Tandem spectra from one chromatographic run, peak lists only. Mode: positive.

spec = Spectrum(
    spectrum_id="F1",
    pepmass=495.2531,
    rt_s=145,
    mz=[73.028, 89.059, 133.088, 177.114, 183.103, 215.054, 217.097, 275.107, 280.007, 295.110, 309.134, 310.011, 311.125, 321.161, 363.174, 375.202, 404.063, 415.976, 437.235, 453.143, 471.144, 479.248, 480.251],
    rel_int=[16, 16, 24, 14, 11, 18, 12, 12, 11, 12, 12, 12, 14, 12, 13, 16, 11, 12, 12, 14, 12, 100, 31]
)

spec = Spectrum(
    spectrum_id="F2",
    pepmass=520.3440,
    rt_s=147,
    mz=[89.060, 103.040, 133.086, 177.116, 205.044, 301.129, 325.036, 405.160, 434.171, 450.168, 517.223, 517.287],
    rel_int=[86, 23, 100, 27, 22, 29, 20, 16, 18, 20, 19, 17]
)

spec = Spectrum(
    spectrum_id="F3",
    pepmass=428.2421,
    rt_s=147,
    mz=[87.045, 89.062, 103.039, 133.088, 158.053, 166.088, 173.089, 177.113, 182.088, 191.095, 221.135, 248.977, 303.033, 319.888, 339.158, 345.060, 411.156, 425.219, 425.726, 426.204],
    rel_int=[25, 84, 18, 100, 13, 17, 14, 15, 13, 29, 31, 14, 17, 18, 17, 13, 17, 18, 15, 35]
)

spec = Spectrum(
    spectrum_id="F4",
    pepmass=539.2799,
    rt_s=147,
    mz=[70.066, 72.084, 84.082, 89.061, 133.086, 134.045, 177.114, 190.928, 222.129, 225.046, 264.971, 363.142, 369.159, 375.202, 523.266, 524.276, 537.263],
    rel_int=[29, 17, 17, 72, 39, 18, 19, 19, 20, 30, 19, 27, 20, 20, 100, 36, 33]
)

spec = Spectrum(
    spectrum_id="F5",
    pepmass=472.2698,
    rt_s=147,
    mz=[86.096, 87.045, 89.060, 102.070, 103.039, 111.044, 133.087, 134.089, 144.079, 166.097, 177.111, 178.114, 289.166, 306.111, 307.210, 309.691, 311.042, 469.244, 469.758, 470.253],
    rel_int=[12, 14, 44, 33, 17, 12, 100, 10, 29, 17, 41, 12, 9, 12, 9, 9, 11, 19, 32, 11]
)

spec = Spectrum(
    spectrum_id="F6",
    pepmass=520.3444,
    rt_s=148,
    mz=[72.080, 89.061, 120.081, 124.084, 131.073, 133.087, 144.082, 160.039, 177.109, 183.062, 183.094, 233.079, 265.168, 321.658, 467.178, 516.784],
    rel_int=[12, 87, 12, 9, 14, 100, 9, 10, 25, 11, 13, 9, 12, 12, 11, 9]
)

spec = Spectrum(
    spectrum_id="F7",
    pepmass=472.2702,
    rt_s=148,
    mz=[87.046, 89.060, 90.065, 103.039, 124.083, 131.074, 133.086, 146.099, 177.115, 188.106, 192.098, 221.141, 241.078, 265.164, 283.181, 305.741, 308.214, 327.108, 338.162, 343.269, 347.060, 369.133, 402.253, 413.169, 459.282, 469.251, 469.754],
    rel_int=[10, 64, 11, 9, 12, 12, 100, 11, 42, 13, 9, 13, 9, 10, 12, 8, 9, 12, 8, 9, 9, 10, 8, 10, 18, 36, 8]
)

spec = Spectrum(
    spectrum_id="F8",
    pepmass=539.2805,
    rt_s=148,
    mz=[80.054, 84.084, 89.059, 133.087, 235.123, 261.010, 268.099, 275.061, 312.060, 375.195, 451.220, 507.751, 523.236, 523.278, 537.229],
    rel_int=[30, 25, 74, 39, 23, 21, 23, 21, 23, 25, 26, 23, 25, 100, 30]
)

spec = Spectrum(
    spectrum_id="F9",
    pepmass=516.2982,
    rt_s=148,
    mz=[89.061, 103.040, 131.074, 133.087, 134.088, 144.080, 166.093, 177.110, 188.103, 192.101, 205.096, 210.122, 221.142, 299.111, 365.085, 409.166, 415.257, 461.167, 495.273, 499.043, 499.282, 503.307, 513.271, 513.780, 514.307],
    rel_int=[74, 15, 19, 100, 9, 24, 20, 24, 11, 11, 10, 9, 12, 10, 10, 10, 9, 10, 11, 12, 9, 39, 38, 11, 11]
)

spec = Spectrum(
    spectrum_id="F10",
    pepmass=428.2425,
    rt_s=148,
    mz=[80.053, 89.060, 103.039, 111.076, 124.082, 133.087, 140.043, 140.070, 144.078, 149.045, 169.133, 173.088, 177.111, 186.078, 188.102, 191.095, 195.122, 200.101, 263.137, 271.129, 327.199, 343.032, 347.760, 408.194, 413.205, 422.891, 425.204, 425.720, 426.201, 426.221],
    rel_int=[9, 44, 23, 17, 22, 100, 9, 10, 18, 12, 11, 11, 15, 10, 11, 20, 9, 54, 23, 11, 10, 10, 9, 10, 10, 10, 18, 16, 18, 23]
)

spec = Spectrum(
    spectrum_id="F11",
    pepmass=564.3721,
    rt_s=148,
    mz=[87.044, 89.062, 103.041, 110.073, 133.087, 144.075, 177.113, 197.087, 221.143, 243.161, 365.176, 560.815, 561.270, 561.320, 561.817],
    rel_int=[18, 49, 26, 12, 100, 17, 53, 11, 13, 14, 10, 11, 16, 35, 11]
)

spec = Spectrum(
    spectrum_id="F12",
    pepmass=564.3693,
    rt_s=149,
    mz=[87.046, 89.060, 90.062, 102.070, 103.039, 131.071, 133.087, 138.055, 147.065, 154.087, 177.113, 191.091, 240.149, 265.163, 302.064, 306.178, 329.122, 380.082, 433.214, 560.801],
    rel_int=[38, 100, 30, 20, 45, 35, 100, 20, 33, 22, 28, 22, 22, 27, 21, 20, 26, 20, 24, 28]
)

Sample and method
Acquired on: maXis
Study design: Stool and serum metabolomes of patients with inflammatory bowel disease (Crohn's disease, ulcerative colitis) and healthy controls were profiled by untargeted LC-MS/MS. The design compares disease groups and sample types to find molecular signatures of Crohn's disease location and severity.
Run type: blank
Dataset: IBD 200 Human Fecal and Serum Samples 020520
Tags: human, fecal, IBD
